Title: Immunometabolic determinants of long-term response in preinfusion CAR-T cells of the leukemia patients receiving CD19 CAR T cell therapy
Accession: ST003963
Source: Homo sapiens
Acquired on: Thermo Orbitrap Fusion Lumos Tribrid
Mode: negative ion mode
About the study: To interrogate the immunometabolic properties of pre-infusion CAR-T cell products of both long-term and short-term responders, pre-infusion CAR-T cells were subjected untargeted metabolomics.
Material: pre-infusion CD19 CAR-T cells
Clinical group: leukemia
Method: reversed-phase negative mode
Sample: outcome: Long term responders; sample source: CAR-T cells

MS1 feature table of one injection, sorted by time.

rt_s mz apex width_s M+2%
124 265.967 1.3e5 10 -
124 263.033 1.2e5 8 -
124 292.956 1.2e5 9 -
124 409.055 1.2e5 6 -
124 144.991 1.2e5 6 -
124 161.993 1.1e5 9 -
124 543.935 1.1e5 7 -
124 176.029 1.1e5 8 -
124 319.911 1.0e5 6 -
124 122.895 1.0e5 7 -
124 111.020 1.0e5 71 -
124 447.018 9.9e4 7 27
124 684.026 9.8e4 7 -
124 662.044 9.4e4 7 -
124 159.977 9.4e4 9 -
124 461.967 9.3e4 4 -
124 131.035 9.3e4 49 -
124 151.056 9.3e4 7 -
124 202.809 9.0e4 6 -
124 132.039 8.9e4 9 -
124 499.929 8.8e4 7 27
124 271.955 8.4e4 10 -
124 201.352 8.3e4 5 -
124 400.020 8.3e4 6 -
124 714.956 8.1e4 6 -
124 239.944 7.6e4 10 -
124 532.898 7.5e4 6 -
124 541.987 7.3e4 6 -
124 103.921 6.9e4 10 -
124 594.898 6.8e4 6 -
124 315.004 6.5e4 10 -
124 469.000 6.1e4 6 -
124 563.968 6.0e4 7 -
124 372.439 6.0e4 6 -
124 387.875 5.7e4 3 -
124 494.926 5.7e4 6 -
124 248.965 5.5e4 10 -
124 492.896 5.5e4 3 -
124 349.898 5.3e4 8 -
124 412.073 5.2e4 6 -
124 463.996 5.2e4 6 -
124 481.457 5.0e4 6 -
124 186.986 5.0e4 7 -
124 133.045 5.0e4 8 -
124 151.964 4.9e4 10 -
124 587.899 4.9e4 7 -
124 106.944 4.7e4 5 -
124 184.955 4.7e4 8 -
124 554.880 4.7e4 8 -
124 521.911 4.4e4 8 -
124 596.847 4.4e4 6 -
124 279.908 4.4e4 3 -
124 408.941 4.4e4 3 -
124 419.934 4.2e4 5 -
124 456.010 1.7e5 6 -
124 202.052 1.4e5 5 -
124 422.002 4.7e4 6 -
124 534.987 4.4e4 8 -
125 202.056 2.5e5 11 -
125 202.099 2.3e5 5 -
126 202.048 1.3e5 6 -
126 129.020 9.6e4 96 -
126 201.681 6.2e4 4 -
126 307.023 4.3e4 9 -
127 202.476 1.2e5 7 -
128 202.103 8.2e4 3 -
128 153.869 6.5e4 5 -
128 808.312 5.9e4 6 -
128 155.866 4.3e4 4 -
128 173.926 1.5e5 32 -
128 126.905 1.1e5 39 -
128 163.898 9.1e4 32 -
128 257.820 7.0e4 5 -
128 255.823 6.7e4 5 -
131 125.873 2.3e5 5 -
131 114.934 1.7e5 7 -
131 127.870 1.4e5 5 -
131 129.937 1.1e5 7 -
132 112.999 1.9e5 3 -
132 201.685 9.6e4 3 -
133 115.921 2.4e5 28 -
133 160.842 1.3e5 32 -
133 162.839 1.2e5 32 -
133 119.908 8.1e4 10 -
133 378.779 4.7e4 29 -
135 202.058 1.5e5 3 -
135 219.846 5.5e4 32 -
136 157.863 2.2e5 29 -
136 112.999 2.0e5 3 -
136 129.937 1.1e5 4 -
136 342.825 6.5e4 29 -
136 309.857 6.5e4 29 -
137 180.900 7.7e4 32 -
137 219.863 6.5e4 29 -
137 187.874 5.0e4 30 -
138 202.090 2.8e5 12 -
138 261.851 2.0e5 31 -
138 197.903 1.4e5 30 -
138 233.931 1.3e5 32 -
138 129.936 1.2e5 6 -
138 163.847 7.4e4 30 -
138 202.473 7.0e4 9 -
138 199.900 5.7e4 31 -
138 329.839 5.0e4 29 -
138 136.910 4.8e4 32 -
139 227.894 1.6e5 30 -
139 135.902 1.6e5 31 -
139 241.892 1.3e5 31 -
139 161.850 7.0e4 30 -
139 179.936 5.0e4 32 -
139 137.899 4.9e4 30 -
139 128.036 1.2e5 65 -
139 375.844 4.3e4 31 -
140 251.822 4.2e4 31 -
141 159.860 1.4e5 29 -
141 540.054 1.0e5 5 -
141 162.894 6.3e4 35 -
141 229.874 5.3e4 31 -
141 137.036 1.1e5 9 -
143 202.051 6.9e4 5 -
144 272.958 6.6e4 6 -
144 196.023 5.9e4 6 -
144 202.074 4.3e4 10 -
146 112.999 2.0e5 25 -
146 129.936 1.2e5 4 -
146 102.949 5.9e4 34 -
148 285.909 5.3e4 30 -
151 174.956 1.7e5 33 -
151 198.938 1.0e5 34 -
152 352.854 2.9e5 29 -
152 114.934 1.4e5 46 -
152 118.927 1.1e5 9 -
152 239.903 1.0e5 30 -
152 488.829 5.1e4 26 -
153 307.856 1.3e5 29 -
153 420.841 1.3e5 29 -
153 236.929 8.4e4 32 -
153 201.683 7.3e4 3 -
153 202.058 6.6e4 5 -
153 146.939 2.9e5 34 -
153 202.090 2.5e5 8 -
153 129.936 1.1e5 3 -
153 101.941 5.7e4 32 -
153 252.916 4.5e4 30 -
157 125.873 2.0e5 3 -
160 202.099 1.1e5 3 -
160 202.474 6.2e4 19 -
160 201.687 4.6e4 6 -
160 255.938 1.4e5 10 -
160 202.058 1.0e5 6 -
160 237.972 9.1e4 9 -
160 382.895 7.4e4 3 -
160 263.972 5.2e4 9 -
160 255.822 4.6e4 10 -
160 257.819 4.4e4 11 -
160 257.935 4.3e4 10 -
161 353.966 6.6e4 7 -
161 121.038 6.4e4 3 -
162 121.051 1.3e5 5 -
162 331.984 1.1e5 7 36
162 415.967 4.4e4 7 -
162 261.973 4.2e4 8 -
162 440.041 3.0e5 6 5
162 203.966 2.4e5 8 -
162 462.024 1.7e5 6 -
162 294.012 1.2e5 6 -
162 471.979 9.1e4 6 -
162 134.895 9.0e4 22 -
162 615.005 7.9e4 6 -
162 281.043 6.9e4 6 -
162 271.933 6.6e4 8 -
162 593.023 6.1e4 5 -
162 516.976 6.0e4 6 -
162 249.903 5.1e4 8 -
162 473.979 4.5e4 5 31
164 102.028 3.1e5 6 -
164 239.944 2.2e5 7 -
164 318.997 1.8e5 7 -
164 117.019 1.5e5 66 -
164 808.312 8.3e4 33 -
164 241.941 7.5e4 7 -
164 241.003 7.1e4 8 -
164 396.940 4.8e4 6 -
164 228.977 4.7e4 8 -
164 287.060 2.3e5 6 -
164 285.880 2.1e5 7 12
164 291.892 1.5e5 8 -
164 260.962 1.3e5 8 -
164 210.940 1.2e5 9 -
164 176.980 1.1e5 9 -
164 295.001 1.0e5 5 -
164 264.072 1.0e5 3 -
164 202.102 8.4e4 3 -
164 320.998 7.6e4 7 -
164 201.686 7.2e4 7 -
164 309.042 7.0e4 7 -
164 206.021 7.0e4 8 -
164 301.011 6.0e4 6 -
164 222.969 5.6e4 9 -
164 409.112 4.9e4 5 -
164 303.025 4.2e4 6 -
164 202.043 4.2e4 6 -
165 119.032 1.2e5 5 -
165 202.099 8.0e4 6 -
165 363.995 6.3e4 8 -
165 412.935 5.7e4 8 -
165 202.476 5.7e4 6 -
165 266.970 4.9e4 9 -
166 117.019 3.3e5 5 -
166 189.032 1.9e5 9 -
166 211.014 6.5e4 6 -
166 179.003 5.3e4 9 -
166 204.996 4.9e4 9 -
166 291.983 4.4e4 3 -
168 135.051 8.4e4 29 -
169 144.924 1.3e5 70 -
169 202.057 1.0e5 6 -
169 100.934 7.7e4 12 -
170 243.062 8.4e4 5 -
171 126.905 9.8e4 10 -
171 188.913 4.7e4 74 -
171 201.682 4.6e4 8 -
171 125.873 1.5e5 5 -
171 129.937 7.0e4 5 -
172 352.854 2.1e5 27 -
172 209.834 1.3e5 26 -
172 157.863 1.2e5 27 -
172 135.902 1.2e5 27 -
172 261.851 1.2e5 27 -
172 118.927 8.2e4 9 -
172 309.857 4.5e4 26 -
172 342.825 4.2e4 23 -
173 307.856 1.1e5 71 -
173 111.020 9.0e4 6 -
173 241.892 7.7e4 27 -
173 202.099 5.9e4 5 -
173 201.686 6.1e4 9 -
174 217.866 2.7e5 26 -
174 119.908 4.6e4 38 -
174 161.850 4.4e4 26 -
177 125.873 1.7e5 6 -
178 117.019 9.3e4 5 -
178 192.929 5.9e4 28 -
178 146.924 5.0e4 28 -
179 112.999 2.1e5 30 -
179 128.035 8.7e4 8 -
179 131.035 8.5e4 24 -
179 129.937 7.9e4 9 -
179 202.099 7.2e4 9 -
182 202.055 8.4e4 10 -
182 202.052 7.1e4 6 -
183 125.873 1.8e5 2 -
183 420.841 1.1e5 26 -
183 117.019 9.1e4 6 -
184 127.870 1.2e5 26 -
184 227.895 1.2e5 27 -
184 173.926 1.1e5 69 -
184 197.903 9.9e4 27 -
184 111.020 8.8e4 8 -
184 129.937 8.2e4 9 -
184 159.860 8.0e4 26 -
184 102.949 5.6e4 73 -
184 146.966 4.8e4 18 -
184 252.916 4.2e4 27 -
185 100.934 6.3e4 52 -
187 111.020 8.7e4 4 -
188 117.019 9.2e4 16 -
189 115.921 1.3e5 6 -
193 202.061 1.9e5 4 -
193 121.045 1.6e5 3 -
193 202.100 8.3e4 4 -
193 202.102 7.6e4 2 -
193 202.052 6.4e4 2 -
193 121.030 5.5e4 31 -
193 320.971 2.5e5 8 34
193 142.088 2.3e5 6 -
193 115.921 1.5e5 31 -
193 168.067 1.2e5 6 -
193 244.036 9.4e4 8 -
193 128.036 9.0e4 33 -
193 202.476 9.0e4 5 -
193 373.162 7.9e4 5 -
193 275.973 7.6e4 7 -
193 380.982 6.7e4 8 -
193 329.005 6.2e4 6 -
193 356.925 6.2e4 8 -
193 447.928 6.0e4 9 -
193 202.044 5.0e4 20 -
193 284.054 4.9e4 8 -
193 163.898 4.7e4 47 -
193 398.987 4.5e4 8 -
193 306.036 4.5e4 8 -
193 325.995 4.3e4 6 -
193 315.005 4.2e4 6 -
194 310.942 3.0e5 6 62
194 426.074 2.9e5 5 -
194 395.144 2.0e5 5 -
194 112.999 1.7e5 3 -
194 124.077 1.2e5 5 -
194 462.050 6.2e4 5 -
194 346.919 1.6e5 5 95
194 271.055 5.7e4 7 -
195 350.913 4.9e4 5 -
197 202.058 1.5e5 19 -
197 201.685 8.2e4 6 -
197 202.106 5.3e4 3 -
197 353.990 4.3e4 9 -
197 126.905 1.0e5 25 -
198 121.045 1.5e5 4 -
198 808.312 5.2e4 34 -
199 127.015 1.1e5 17 -
199 202.055 9.9e4 6 -
200 117.929 2.8e5 26 -
200 125.873 1.9e5 8 -
200 114.934 1.0e5 34 -
200 239.903 8.7e4 69 -
200 121.030 5.8e4 49 -
201 202.474 6.5e4 4 -
202 111.020 8.7e4 4 -
206 126.905 1.0e5 25 -
207 125.873 1.5e5 9 -
209 111.020 8.3e4 5 -
210 117.019 8.9e4 8 -
210 201.682 6.0e4 3 -
211 112.999 2.1e5 30 -
211 202.049 6.0e4 8 -
211 613.144 5.1e4 9 -
212 127.015 1.1e5 16 -
212 202.054 9.5e4 6 -
212 202.474 6.5e4 5 -
213 633.127 7.8e4 8 -
215 202.055 5.8e4 5 -
216 201.682 4.3e4 6 -
217 125.873 1.5e5 8 -
217 321.050 8.0e4 7 -
217 118.927 4.5e4 28 -
219 202.074 4.3e4 6 -
219 235.945 6.2e4 6 -
219 281.950 5.7e4 5 -
220 122.025 8.6e4 8 -
220 129.020 6.3e4 6 -
221 111.020 8.6e4 8 -
221 201.685 6.4e4 16 -
222 127.015 9.9e4 5 -
224 121.045 1.1e5 3 -
224 131.035 8.1e4 26 -
224 117.929 1.5e5 10 -
225 125.873 1.3e5 5 -
227 117.019 9.4e4 17 -
227 127.015 1.0e5 6 -
227 128.036 8.9e4 2 -
227 201.687 4.5e4 5 -
228 202.090 1.8e5 7 -
228 122.025 9.6e4 11 -
230 202.055 8.3e4 16 -
231 128.036 8.8e4 5 -
231 111.020 8.7e4 8 -
232 117.019 9.6e4 4 -
232 131.035 8.9e4 6 -
232 125.873 1.6e5 10 -
236 127.015 1.1e5 6 -
236 128.036 9.3e4 4 -
236 121.045 1.5e5 12 -
238 112.999 2.4e5 44 -
238 411.996 1.3e5 4 -
238 994.314 1.2e5 5 -
238 751.234 6.1e4 4 -
238 116.035 5.6e4 20 -
238 282.085 1.4e5 4 -
238 335.061 1.4e5 4 -
238 135.031 7.7e4 4 -
239 391.939 4.3e4 4 -
240 165.149 1.1e5 3 -
240 400.080 1.0e5 3 -
240 971.312 6.1e4 5 -
240 306.077 5.2e4 3 -
240 995.317 5.0e4 5 -
240 255.822 4.3e4 12 -
241 200.004 2.1e5 3 -
241 219.846 6.8e4 11 -
241 201.682 6.2e4 6 -
241 206.972 5.4e4 11 -
241 462.067 2.1e5 6 3
241 117.929 2.0e5 7 -
241 227.895 1.3e5 11 -
241 115.921 1.2e5 16 -
241 126.905 1.2e5 24 -
241 128.036 1.1e5 20 -
241 160.842 1.1e5 11 -
241 231.932 9.4e4 21 -
241 122.025 9.3e4 13 -
241 135.051 7.9e4 61 -
241 197.904 7.9e4 11 -
241 158.979 6.5e4 11 -
241 180.900 6.1e4 11 -
241 118.927 4.7e4 11 -
241 202.052 4.4e4 5 -
242 117.019 2.3e5 9 -
242 135.902 1.0e5 11 -
242 486.221 7.5e4 3 -
